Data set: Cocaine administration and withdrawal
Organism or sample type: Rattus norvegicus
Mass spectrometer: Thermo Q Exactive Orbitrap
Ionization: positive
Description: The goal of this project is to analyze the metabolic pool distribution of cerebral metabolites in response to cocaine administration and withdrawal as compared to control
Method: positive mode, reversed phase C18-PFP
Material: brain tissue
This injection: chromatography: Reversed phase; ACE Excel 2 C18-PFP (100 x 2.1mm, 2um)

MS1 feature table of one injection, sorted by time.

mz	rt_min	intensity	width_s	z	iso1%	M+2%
123.1	2.47	3.0e4	34	-	-	-
706.9	2.47	2.8e4	3	1	36	-
246.2	2.47	2.6e4	2	-	-	-
95.5	2.48	1.2e5	6	-	-	-
494.9	2.48	1.2e5	2	1	15	10
261.2	2.48	1.2e5	2	-	-	-
194.1	2.48	6.4e4	3	-	-	-
314.2	2.48	4.9e4	2	-	-	-
160.1	2.48	3.6e4	17	-	-	-
426.0	2.48	2.8e4	3	-	-	-
361.1	2.49	1.2e5	2	-	-	-
571.3	2.49	1.0e5	2	1	24	16
354.1	2.49	9.3e4	2	1	21	-
440.1	2.49	6.7e4	2	1	39	-
649.9	2.49	5.5e4	2	-	-	-
761.4	2.49	5.0e4	2	-	-	-
457.4	2.49	4.1e4	2	-	-	-
698.5	2.49	3.3e4	3	-	-	-
741.5	2.49	3.0e4	3	-	-	-
177.1	2.49	2.7e4	19	-	-	-
488.5	2.50	4.7e4	3	-	-	-
218.1	2.50	4.4e4	7	-	-	-
438.0	2.50	3.1e4	3	-	-	-
228.2	2.51	6.0e4	19	-	-	-
480.8	2.51	4.6e4	5	-	-	-
469.5	2.52	7.8e4	2	-	-	-
398.3	2.52	3.2e4	5	-	-	-
983.5	2.52	3.0e4	5	-	-	-
307.1	2.52	2.7e4	3	-	-	-
105.1	2.52	3.8e4	26	-	-	-
486.3	2.53	2.8e4	3	-	-	-
161.1	2.53	2.8e4	30	-	-	-
199.0	2.54	6.5e4	11	-	-	-
143.2	2.54	3.2e4	29	-	-	-
797.3	2.54	3.1e4	3	-	-	-
234.0	2.54	2.9e4	20	-	-	-
215.1	2.54	2.8e4	2	-	-	-
206.2	2.55	5.3e4	7	-	-	-
214.0	2.55	5.0e4	3	-	-	-
179.1	2.55	4.2e4	2	-	-	-
536.8	2.55	8.8e4	3	-	-	-
736.3	2.55	8.1e4	2	1	45	-
648.3	2.55	6.8e4	3	-	-	-
249.2	2.55	5.8e4	3	-	-	-
516.9	2.55	4.4e4	3	-	-	-
442.4	2.56	1.2e5	3	-	-	-
365.7	2.56	7.8e4	2	-	-	-
630.6	2.56	6.3e4	2	-	-	-
192.2	2.56	5.7e4	2	-	-	-
452.0	2.56	4.7e4	3	-	-	-
403.1	2.56	3.8e4	3	-	-	-
645.7	2.56	3.8e4	2	1	54	-
747.4	2.56	3.1e4	6	1	69	-
455.0	2.56	3.0e4	2	-	-	-
538.9	2.56	2.9e4	2	-	-	-
483.9	2.56	2.8e4	2	-	-	-
641.5	2.56	2.8e4	1	-	-	-
790.2	2.56	2.7e4	4	-	-	-
364.1	2.57	1.2e5	2	-	-	-
151.2	2.57	1.2e5	8	-	-	-
432.5	2.57	1.1e5	3	-	-	-
440.0	2.57	9.1e4	2	1	44	-
369.2	2.57	8.5e4	1	-	-	-
443.3	2.57	7.7e4	2	-	-	-
607.5	2.57	7.6e4	2	-	-	-
557.6	2.57	6.8e4	2	-	-	-
450.0	2.57	6.1e4	2	1	30	-
438.9	2.57	5.7e4	3	-	-	-
619.0	2.57	4.7e4	5	-	-	-
366.5	2.57	4.6e4	2	-	-	-
671.6	2.57	4.6e4	4	1	68	27
558.4	2.57	4.2e4	3	-	-	-
594.0	2.57	3.9e4	3	1	59	-
555.8	2.57	3.9e4	4	-	-	-
431.3	2.57	3.6e4	4	-	-	-
389.0	2.57	3.3e4	3	-	-	-
635.2	2.57	3.2e4	5	-	-	-
637.1	2.57	3.1e4	2	-	-	-
570.2	2.57	2.8e4	3	-	-	-
286.0	2.57	2.7e4	5	-	-	-
702.6	2.57	2.6e4	6	-	-	-
445.9	2.57	8.7e4	3	-	-	-
585.9	2.57	7.3e4	2	-	-	-
481.2	2.57	7.2e4	4	1	34	-
433.1	2.57	7.1e4	2	1	36	-
357.1	2.57	7.0e4	2	-	-	-
590.4	2.57	6.5e4	3	-	-	-
586.6	2.57	5.6e4	4	-	-	-
348.2	2.57	4.7e4	2	-	-	-
190.2	2.57	4.6e4	2	-	-	-
532.5	2.57	4.3e4	3	-	-	-
572.0	2.57	4.0e4	3	-	-	-
560.0	2.57	3.6e4	2	-	-	-
642.8	2.57	3.2e4	2	-	-	-
666.4	2.57	3.1e4	3	-	-	-
712.3	2.57	2.9e4	2	-	-	-
669.2	2.57	2.9e4	2	-	-	-
870.0	2.57	2.8e4	5	-	-	-
544.2	2.57	2.7e4	3	-	-	-
381.2	2.57	2.7e4	4	-	-	-
